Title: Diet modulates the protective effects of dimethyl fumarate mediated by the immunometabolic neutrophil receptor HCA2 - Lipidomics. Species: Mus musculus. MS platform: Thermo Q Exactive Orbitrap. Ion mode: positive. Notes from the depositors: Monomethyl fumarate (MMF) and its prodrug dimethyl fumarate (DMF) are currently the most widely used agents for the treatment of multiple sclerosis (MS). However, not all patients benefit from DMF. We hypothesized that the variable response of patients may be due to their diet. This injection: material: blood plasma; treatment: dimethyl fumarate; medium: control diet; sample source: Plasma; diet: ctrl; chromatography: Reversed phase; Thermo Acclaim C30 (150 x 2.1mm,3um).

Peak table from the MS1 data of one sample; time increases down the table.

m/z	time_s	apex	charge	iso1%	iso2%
778.656	860	4.2e5	-	-	-
1203.806	860	3.9e5	1	48	-
860.271	860	3.0e5	-	-	-
828.692	862	1.3e6	1	52	-
900.683	862	1.1e6	1	61	20
666.639	862	9.4e5	1	46	-
1181.825	862	5.4e5	1	74	32
803.665	862	4.6e5	1	61	-
685.550	862	4.6e5	1	58	-
667.600	862	2.7e5	1	57	-
856.620	862	2.6e5	-	-	-
1198.851	862	2.4e5	1	65	-
648.628	862	2.3e5	-	-	-
796.671	862	2.2e5	1	66	-
936.703	862	2.1e5	1	75	-
822.635	864	8.7e6	1	52	-
641.586	864	3.0e6	1	50	16
548.548	864	1.7e6	1	42	-
577.538	864	1.2e6	1	24	-
832.620	864	1.1e6	1	50	-
663.453	864	8.8e5	-	-	-
844.618	864	7.9e5	1	56	-
548.560	864	6.5e5	-	-	-
1099.902	864	4.7e5	1	80	36
256.300	864	3.1e5	-	-	-
690.508	864	2.4e5	-	-	-
912.605	864	2.2e5	-	-	-
338.341	864	2.1e5	-	-	-
569.432	867	9.2e6	1	41	10
531.477	867	9.0e6	1	37	7
1078.973	867	8.6e6	1	76	30
782.604	867	7.6e6	1	49	13
1083.928	867	5.0e6	1	74	31
591.495	867	2.6e6	1	37	-
535.472	867	1.1e6	1	42	-
492.441	867	8.9e5	1	26	-
479.409	867	7.3e5	-	-	-
744.590	867	5.9e5	1	53	-
894.556	867	5.0e5	1	37	-
1121.963	867	4.3e5	1	98	-
704.557	867	3.3e5	-	-	-
401.341	867	3.0e5	-	-	-
962.542	867	2.8e5	-	-	-
771.606	867	2.5e5	-	-	-
864.605	867	2.2e5	-	-	-
748.621	869	5.2e6	1	46	13
821.650	869	4.6e6	-	-	-
889.638	869	1.2e6	1	41	-
792.632	869	7.3e5	-	-	-
756.590	869	5.2e5	1	47	-
752.640	869	3.3e5	1	52	-
1025.613	869	3.2e5	1	52	-
622.611	869	2.5e5	-	-	-
1030.684	869	2.5e5	-	-	-
1093.602	869	2.4e5	-	-	-
962.720	869	2.3e5	-	-	-
577.518	873	4.7e6	1	42	8
576.534	873	4.0e6	-	-	-
986.721	873	3.4e6	1	64	23
612.556	873	2.7e6	1	41	10
730.574	873	1.8e6	1	49	-
1147.982	873	1.3e6	1	83	-
1484.919	873	1.0e6	-	-	-
640.624	873	8.4e5	1	38	-
1506.901	873	6.4e5	1	67	-
957.626	873	4.2e5	1	62	-
752.557	873	4.2e5	1	51	-
1502.949	873	4.2e5	-	-	-
1008.703	873	4.0e5	1	35	-
933.715	873	3.4e5	1	80	-
313.273	873	3.3e5	-	-	-
627.534	873	3.0e5	-	-	-
774.540	873	2.8e5	-	-	-
685.499	873	2.7e5	-	-	-
828.588	876	2.7e6	1	50	-
667.527	876	2.5e6	1	44	-
665.587	876	2.0e6	1	43	-
850.570	876	1.8e6	1	50	-
918.558	876	7.3e5	-	-	-
662.572	876	7.2e5	-	-	-
854.661	876	6.6e5	1	52	-
986.546	876	5.2e5	-	-	-
972.734	876	5.0e5	-	-	-
816.609	876	4.5e5	-	-	-
838.592	876	4.0e5	1	52	-
1054.533	876	2.5e5	-	-	-
603.534	879	4.7e6	1	43	9
638.572	879	3.5e6	1	55	-
339.289	879	7.5e5	-	-	-
719.558	879	4.5e5	-	-	-
774.636	884	9.9e6	1	45	12
850.666	884	8.9e6	1	50	-
1456.201	884	4.5e6	1	97	51
802.572	884	2.8e6	1	42	-
796.619	884	1.5e6	1	43	-
872.649	884	1.3e6	1	60	-
820.618	884	7.1e5	-	-	-
770.603	884	5.8e5	-	-	-
846.632	886	5.7e6	1	50	-
1593.265	886	5.2e6	1	96	47
